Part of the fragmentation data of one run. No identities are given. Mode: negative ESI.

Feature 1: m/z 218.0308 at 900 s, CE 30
218.0310|100
201.0158|1
200.0188|2
173.0243|8
172.0274|7
171.0302|1
145.0284|2
144.0313|2
143.0348|1
130.0166|1
87.0051|6
86.0083|3
70.9380|1

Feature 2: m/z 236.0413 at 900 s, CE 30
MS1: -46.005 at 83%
219.0268|50
218.0311|100
217.0330|22
214.9942|11
197.0031|7
192.1382|8
189.0355|17
175.0185|19
174.0239|18
173.0269|5
171.0069|4
167.7969|4
159.0064|7
152.9959|14
105.0158|15
104.0195|8
103.9190|4
102.9998|31
89.0041|7
87.0051|6
78.9574|5
72.1048|5

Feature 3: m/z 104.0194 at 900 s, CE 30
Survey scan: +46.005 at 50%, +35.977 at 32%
101.1897|38
71.4393|100
52.1378|40

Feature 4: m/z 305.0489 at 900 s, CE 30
288.0341|35
287.0397|50
286.0410|14
284.9978|5
264.9912|12
262.0381|11
261.0443|14
244.9830|12
244.0292|7
243.0307|7
242.0348|3
220.9829|5
216.9904|5
181.0084|3
175.0192|45
174.0243|100
173.0271|38
172.0296|4
154.9915|5
145.0284|6
131.0125|15
130.0152|15

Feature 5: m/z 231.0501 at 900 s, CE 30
231.0515|100
214.0376|2
213.0401|1
210.9992|4
206.1229|1
202.8859|1
190.9915|2
187.8732|2
182.9878|2
171.0048|2
144.9225|2
140.9962|1
130.9909|1
116.9945|1
115.9193|4
102.0036|2
101.0209|2
100.0248|2
99.9243|3
87.0051|5
86.0086|6
76.0263|1

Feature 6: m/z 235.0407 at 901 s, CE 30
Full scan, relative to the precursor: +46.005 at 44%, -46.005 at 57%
235.0433|16
218.0305|73
217.0333|57
214.9940|29
194.9862|14
189.0359|45
188.0394|14
175.0193|5
174.0220|19
173.0269|8
170.9857|10
166.9917|8
159.0083|10
158.0108|4
150.9999|10
145.0284|9
131.0123|14
105.0158|12
104.0195|15
103.0007|100
102.0036|19
89.0042|18

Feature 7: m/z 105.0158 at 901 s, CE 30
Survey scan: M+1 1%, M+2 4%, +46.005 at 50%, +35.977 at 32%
90.3305|54
76.9758|52
71.6431|100

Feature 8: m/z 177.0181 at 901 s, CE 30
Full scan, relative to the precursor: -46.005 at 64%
177.0189|71
173.8545|8
156.9909|11
147.0082|12
145.0284|9
141.8672|14
132.0121|93
131.0129|57
130.0166|18
113.0006|86
92.9946|100
87.0051|18
58.9278|8

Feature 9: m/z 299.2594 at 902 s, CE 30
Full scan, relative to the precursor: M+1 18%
299.2615|100
281.2475|1
278.9822|2
258.9995|1
254.2584|3
253.2537|31
238.9922|1
174.9995|1
59.0124|1

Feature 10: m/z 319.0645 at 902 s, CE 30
302.0505|56
301.0523|66
298.9919|59
290.9867|22
288.0338|31
287.0395|42
278.9808|62
276.0506|18
258.9995|27
238.9957|19
234.9989|18
232.9857|22
214.9942|43
194.9862|20
189.0363|23
188.0396|67
187.0430|26
175.0195|55
174.0220|100
173.0269|45
131.0123|25
130.0152|19

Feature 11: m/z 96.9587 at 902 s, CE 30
96.9584|100
84.7277|2
79.9556|3
78.9574|87

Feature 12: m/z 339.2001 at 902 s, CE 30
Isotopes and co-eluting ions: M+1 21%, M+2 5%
339.2025|100
183.0091|1

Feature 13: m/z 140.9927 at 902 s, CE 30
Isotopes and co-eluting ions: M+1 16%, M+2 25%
87.9019|89
62.9494|84
58.9897|100
55.0314|86

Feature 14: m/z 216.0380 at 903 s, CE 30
216.0385|100
199.0242|6
198.0273|3
197.0031|2
194.9888|1
185.1552|2
176.9948|2
171.0303|12
152.9959|3
143.0348|4
133.0090|2
130.0166|2
96.9602|1
87.0051|5
86.0085|11
85.0125|2
59.0124|2

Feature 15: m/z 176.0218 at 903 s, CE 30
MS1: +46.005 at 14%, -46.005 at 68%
176.0209|20
160.9758|14
154.9915|7
147.9630|10
146.9592|100
144.0313|4
143.0348|3
131.0137|16
130.0166|12
118.9647|13
113.0006|21
99.9243|4
92.9945|26

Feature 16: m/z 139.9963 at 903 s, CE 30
85.1547|91
68.2277|100
52.1064|99
50.5919|87

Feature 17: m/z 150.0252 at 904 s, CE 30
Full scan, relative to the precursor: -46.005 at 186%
131.0122|65
130.0167|45
129.0198|7
122.9514|6
105.0159|100
104.0196|56

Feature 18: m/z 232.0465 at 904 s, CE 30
232.0474|100
215.0330|1
214.0376|1
212.9959|1
210.9992|1
201.0158|1
200.0193|1
190.9940|1
187.8732|1
187.0430|1
143.9510|1
131.0123|1
130.0166|1
116.9273|1
115.9193|2
103.0007|1
102.0033|5
101.0212|3
100.0248|1
99.9243|2
87.0050|6
86.0084|3

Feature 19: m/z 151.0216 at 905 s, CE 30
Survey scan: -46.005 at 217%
131.0122|45
130.0164|12
122.9514|4
105.0158|100
104.0200|13

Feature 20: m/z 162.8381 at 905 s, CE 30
162.8379|100
144.0313|4
142.9908|8
131.0123|5
130.0152|3
118.9918|24
92.9947|5
89.0033|6
72.9467|1
62.0881|2

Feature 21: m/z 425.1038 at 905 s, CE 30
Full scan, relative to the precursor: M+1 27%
425.1076|40
382.1147|12
381.1106|100

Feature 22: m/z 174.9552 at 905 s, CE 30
174.9556|15
160.9754|10
154.9915|6
146.9593|100
130.0166|4
118.9648|9
111.0052|2

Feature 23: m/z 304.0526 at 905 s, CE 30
287.0394|65
286.0413|59
284.9978|8
282.9778|7
264.9882|20
261.0436|20
260.0464|14
254.9864|6
244.9830|11
243.0307|15
216.9874|9
181.0084|7
175.0193|20
174.0244|100
173.0270|97
172.0296|11
154.9915|6
145.0284|8
144.0313|6
131.0123|17
130.0150|23
129.0198|12

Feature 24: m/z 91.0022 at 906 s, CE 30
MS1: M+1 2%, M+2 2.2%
80.7096|59
71.9298|100

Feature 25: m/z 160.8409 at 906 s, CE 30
160.8403|100
142.9229|2
132.9795|9
131.9834|5
130.0152|2
129.0198|2
120.9889|2
116.9272|9
99.0434|4
87.0074|1
69.9549|1
68.0746|1
65.9205|1
57.0329|3

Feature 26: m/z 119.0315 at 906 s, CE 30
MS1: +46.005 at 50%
87.8167|100
82.0218|88
72.9225|94
69.5636|86
59.4691|87

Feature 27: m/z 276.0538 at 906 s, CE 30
276.0542|8
259.0390|4
258.0419|9
257.0495|3
244.0268|6
234.1843|2
233.1912|7
233.0432|16
232.0473|27
231.0483|6
205.1581|8
192.9873|7
145.0284|46
144.0314|33
143.0348|4
131.0123|100
130.0153|64
129.0200|8
59.0124|22

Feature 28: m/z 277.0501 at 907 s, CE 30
259.0390|7
258.0442|4
245.0229|3
244.0256|3
234.1871|7
233.1915|19
233.0428|21
232.0472|14
205.1580|17
192.9898|12
145.0284|45
144.0314|13
131.0122|100
130.0166|30
59.0124|58

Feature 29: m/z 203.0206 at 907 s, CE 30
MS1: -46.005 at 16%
182.9860|2
160.0265|2
158.0108|100
157.0151|36
130.0166|19
129.0198|8

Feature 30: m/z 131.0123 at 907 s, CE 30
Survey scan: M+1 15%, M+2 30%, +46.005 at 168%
122.1254|95
72.9484|100
60.0855|96

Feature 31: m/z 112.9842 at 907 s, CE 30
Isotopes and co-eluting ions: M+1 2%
112.9848|6
70.8327|6
68.9942|100
50.0834|2

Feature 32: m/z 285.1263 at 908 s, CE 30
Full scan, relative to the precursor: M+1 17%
285.1256|100
267.1949|21
264.9912|9
244.9812|6
223.2056|4
220.9829|2
216.9904|4
191.0165|1
180.9922|2
178.9927|2
172.9992|8
157.0077|2
137.0004|2
125.0945|1
93.0326|7
83.0135|1
78.9574|32
59.0124|3
57.0177|1

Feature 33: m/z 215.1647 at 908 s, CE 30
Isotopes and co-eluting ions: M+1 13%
215.1649|31
198.0274|3
194.9862|5
171.1024|3
166.9917|3
86.0085|2
59.0126|100

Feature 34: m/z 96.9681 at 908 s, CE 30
88.4232|3
86.8099|2
79.9556|5
78.9574|100
70.6082|9

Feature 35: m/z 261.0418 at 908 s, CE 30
261.0434|9
244.0291|8
243.0306|9
219.0260|4
218.0308|25
217.0326|16
216.0387|3
131.0122|61
130.0166|100
129.0198|27

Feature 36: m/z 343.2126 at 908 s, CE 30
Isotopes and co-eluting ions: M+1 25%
343.2139|83
326.0523|3
325.2051|9
322.9915|9
311.1331|5
302.9886|8
283.1947|5
282.9778|3
281.2117|7
254.9864|3
243.1601|3
216.1681|6
215.1650|84
199.0067|35
173.0809|2
146.0526|3
145.0501|49
143.1062|3
127.0387|14
101.0594|5
83.0488|100
81.0331|8

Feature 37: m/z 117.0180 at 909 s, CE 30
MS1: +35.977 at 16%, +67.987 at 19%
99.9243|31
84.8721|17
78.9407|16
73.0283|100

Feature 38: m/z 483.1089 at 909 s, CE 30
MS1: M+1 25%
450.1012|4
442.9860|2
438.1451|6
426.1064|16
425.1072|100
422.9873|4
402.9896|3
381.1169|20

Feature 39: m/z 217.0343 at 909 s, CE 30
217.0328|100
200.0193|4
199.0228|3
172.0274|13
171.0305|4
152.9959|1
144.0318|3
143.0348|1
133.0090|1
131.0123|1
96.9583|1
94.0887|1
87.0050|6
86.0085|5
85.0125|1
59.0124|2

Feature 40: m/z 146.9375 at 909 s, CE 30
138.0636|49
102.9472|100
89.0631|44
53.9980|44

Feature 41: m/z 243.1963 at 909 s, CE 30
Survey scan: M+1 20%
243.1961|100
226.1507|1
225.1506|8
223.0001|2
214.9942|1
202.9929|1
199.1688|1
197.1921|1
194.9888|1
182.9878|1
181.1586|2
174.9561|3
169.9891|1
154.9915|1
146.9609|2
128.9948|1
117.8781|1
92.9947|1
70.9652|1
63.9557|1

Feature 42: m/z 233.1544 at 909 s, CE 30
233.1546|100
216.0385|1
215.0330|1
212.9959|1
204.9880|1
201.0158|1
192.9898|1
188.0393|4
187.0430|2
166.9917|1
164.9957|1
158.0108|1
145.0284|1
144.0313|1
131.0123|1
130.0166|1
102.9998|8
102.0037|7
101.0209|2
89.0033|2
88.0075|1
87.0051|5

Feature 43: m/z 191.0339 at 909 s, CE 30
174.0243|3
170.9876|6
146.9371|36
142.9910|4
131.0123|3
130.0164|10
129.0198|4
111.0073|4
105.0158|4
103.9190|5
102.9471|100
87.9238|6
58.9931|16

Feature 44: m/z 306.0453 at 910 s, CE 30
306.0480|3
289.0329|24
288.0334|73
287.0392|29
266.9875|15
264.9882|4
263.0348|12
262.0382|20
261.0436|5
245.0230|8
244.0267|14
243.0307|4
232.0474|3
220.9829|6
218.0310|5
217.0359|5
175.0191|100
174.0242|96
173.0268|17
145.0284|3
131.0122|28
130.0167|18

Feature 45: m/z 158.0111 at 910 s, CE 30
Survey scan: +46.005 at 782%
158.0108|26
148.0262|4
144.9986|3
131.0123|100
130.0166|97
129.0198|9
114.9874|11
113.0008|3
102.9868|6
97.0644|4
95.0105|2
92.9947|6
87.0051|3
68.9942|3

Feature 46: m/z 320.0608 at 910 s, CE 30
303.0486|22
302.0505|68
301.0520|33
298.9917|21
288.0334|46
287.0395|15
278.9885|26
276.0549|22
254.9864|18
245.0230|13
236.9968|14
232.9857|15
216.9904|16
214.9942|29
189.0353|51
188.0396|61
175.0195|100
174.0241|82
173.0248|13
145.0284|16
131.0123|23
130.0152|22

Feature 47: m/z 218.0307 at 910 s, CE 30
218.0310|100
201.0158|1
200.0186|2
173.0223|9
172.0273|9
171.0302|1
145.0288|3
144.0312|3
143.0348|1
131.0123|1
129.0198|1
87.0051|7
86.0085|3

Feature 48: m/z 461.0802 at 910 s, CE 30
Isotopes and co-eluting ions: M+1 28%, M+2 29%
440.9800|10
426.1071|16
425.1072|100
420.9893|6
400.9867|7
382.1146|6
381.1104|67
380.9835|4
359.3323|2
320.3865|2
260.9956|2
72.1066|3

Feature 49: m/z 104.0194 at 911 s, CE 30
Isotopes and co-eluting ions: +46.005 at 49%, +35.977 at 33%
84.6789|72
72.9496|100
69.5977|64
66.2414|64

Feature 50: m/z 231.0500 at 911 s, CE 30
231.0515|100
213.0401|2
210.9992|4
200.0220|2
190.9940|3
188.0443|1
187.8707|2
182.9855|3
171.0069|2
167.0326|1
144.9208|2
130.9909|1
115.9193|2
103.9713|1
102.0036|1
101.0209|3
100.0248|3
99.9243|4
87.0050|6
86.0086|6

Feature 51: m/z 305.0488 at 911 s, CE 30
288.0341|48
287.0398|56
286.0414|12
284.9932|9
264.9875|18
262.0388|14
261.0402|15
244.9825|13
244.0256|7
243.0307|6
220.9829|8
216.9873|7
181.0084|6
175.0192|47
174.0222|100
173.0269|42
154.9915|4
145.0284|7
135.0071|4
131.0126|12
130.0154|17
93.0329|5

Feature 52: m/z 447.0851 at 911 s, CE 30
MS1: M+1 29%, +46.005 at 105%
447.0838|76
439.1198|3
435.1247|10
426.9840|2
422.1052|10
421.1041|100
406.9784|2
381.1085|13
379.1002|2

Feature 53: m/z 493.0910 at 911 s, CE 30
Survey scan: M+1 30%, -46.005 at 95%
472.9935|5
466.0840|3
465.0838|21
462.8846|2
452.9862|8
449.1426|3
448.0868|16
447.0819|100
435.1242|4
432.9884|6
425.1076|6
422.1140|6
421.1027|36
412.9859|4
392.9825|5
381.1176|7
364.9799|3
336.0139|3
314.8144|2
246.0521|2
69.9327|7

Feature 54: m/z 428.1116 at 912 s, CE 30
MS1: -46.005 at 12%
428.1161|10
384.1204|19
383.1224|100
382.1146|10
381.1105|10

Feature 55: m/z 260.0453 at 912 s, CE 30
260.0461|7
243.0305|14
242.0349|7
218.0309|9
217.0327|27
216.0383|9
174.9973|2
154.9918|3
131.0122|25
130.0166|100
129.0198|54
128.0233|5

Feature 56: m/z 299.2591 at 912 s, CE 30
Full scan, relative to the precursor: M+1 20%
299.2615|100
297.2438|1
281.2475|1
278.9847|3
258.9995|1
254.2582|3
253.2536|30
238.9922|1
232.9823|1
214.9942|1
195.0068|1
174.9995|1
151.0175|1
72.0799|1
59.0120|2

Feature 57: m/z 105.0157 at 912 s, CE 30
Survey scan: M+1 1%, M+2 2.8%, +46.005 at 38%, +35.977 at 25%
67.0163|91
65.4378|100

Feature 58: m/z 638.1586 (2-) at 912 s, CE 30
426.1070|20
425.0993|100
382.1143|6
381.1105|36

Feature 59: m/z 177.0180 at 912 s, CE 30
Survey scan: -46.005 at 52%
177.0188|91
156.9909|13
147.0082|22
133.0309|9
132.0119|88
131.0135|77
130.0166|30
113.0004|89
102.0036|14
92.9945|100
70.9493|19
52.0152|12

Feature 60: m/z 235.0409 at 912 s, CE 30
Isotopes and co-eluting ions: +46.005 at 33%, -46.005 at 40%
235.0433|12
218.0311|59
217.0328|47
216.0385|4
214.9937|27
194.9862|13
189.0361|42
188.0394|14
174.0221|12
173.0269|8
171.0069|10
159.0064|13
158.0108|4
150.9999|8
145.0284|9
131.0123|7
130.0152|4
105.0158|10
104.0195|8
102.9998|100
102.0038|18
89.0037|25

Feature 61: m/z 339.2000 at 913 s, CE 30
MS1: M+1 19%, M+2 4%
339.2025|100
183.0095|1

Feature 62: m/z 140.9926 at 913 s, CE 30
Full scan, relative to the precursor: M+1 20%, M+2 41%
71.1344|100
50.8409|30

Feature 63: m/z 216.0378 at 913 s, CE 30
216.0383|100
199.0223|6
198.0273|3
197.0031|3
176.9971|2
171.0301|12
167.9950|2
166.1637|1
158.8221|2
143.0348|5
133.0090|2
87.0051|6
86.0084|10
85.0125|3
59.0124|5

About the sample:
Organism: Homo sapiens
Instrument: Agilent 6545 QTOF
Run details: genotype: KDM2B knockdown (shKDM2B); material: breast cancer cells; extract: 80% methanol; strain: MDA-MB-231; chromatography: Reversed phase; Agilent InfityLab Poroshell 120 SB-C18 (100 x 2.1mm, 2.7um)
Title: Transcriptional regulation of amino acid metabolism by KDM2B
